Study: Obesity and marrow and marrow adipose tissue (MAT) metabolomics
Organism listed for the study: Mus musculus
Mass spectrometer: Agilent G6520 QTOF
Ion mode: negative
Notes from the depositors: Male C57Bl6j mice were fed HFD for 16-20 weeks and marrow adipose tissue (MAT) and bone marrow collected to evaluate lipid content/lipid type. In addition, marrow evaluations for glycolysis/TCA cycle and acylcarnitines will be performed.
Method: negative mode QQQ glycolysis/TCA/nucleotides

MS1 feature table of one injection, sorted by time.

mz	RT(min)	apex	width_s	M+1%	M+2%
327.020	0.11	5.4e2	14	-	-
294.888	0.16	4.2e2	5	-	-
136.892	0.19	5.6e2	40	-	-
470.261	0.19	4.1e2	8	-	-
442.870	0.26	3.5e2	10	-	-
253.216	0.27	6.8e2	24	-	-
253.022	0.27	5.0e2	14	-	-
430.972	0.27	4.4e2	12	-	-
291.095	0.27	3.6e2	8	-	-
402.993	0.29	4.8e2	21	-	-
119.031	0.31	4.4e2	7	-	-
461.274	0.32	5.1e2	14	-	-
153.868	0.34	4.1e2	22	-	-
230.985	0.34	3.5e2	10	-	-
293.894	0.36	4.1e2	6	-	-
290.906	0.37	6.1e2	33	-	-
365.888	0.37	5.3e2	8	-	-
486.253	0.37	4.7e2	33	-	-
293.889	0.37	4.2e2	15	-	-
339.033	0.39	7.7e2	16	-	-
119.034	0.41	6.2e2	10	-	-
261.056	0.42	5.3e2	5	-	-
396.866	0.44	7.8e2	33	-	-
339.038	0.44	6.6e2	20	-	-
279.236	0.46	6.6e2	14	-	-
329.094	0.46	6.4e2	6	-	-
198.959	0.46	4.8e2	8	-	-
112.052	0.46	3.6e2	11	-	-
282.254	0.46	3.4e2	10	-	-
253.219	0.47	7.1e2	15	-	-
345.094	0.47	4.8e2	37	-	-
230.986	0.47	3.8e2	16	-	-
461.267	0.52	5.5e2	29	-	-
173.958	0.54	5.2e2	36	-	-
325.179	0.54	4.1e2	8	-	-
430.974	0.57	4.1e2	11	-	-
227.200	0.59	6.0e2	12	-	-
176.045	0.60	6.3e2	29	-	-
280.982	0.60	4.9e2	8	-	-
211.931	0.60	4.0e2	4	-	-
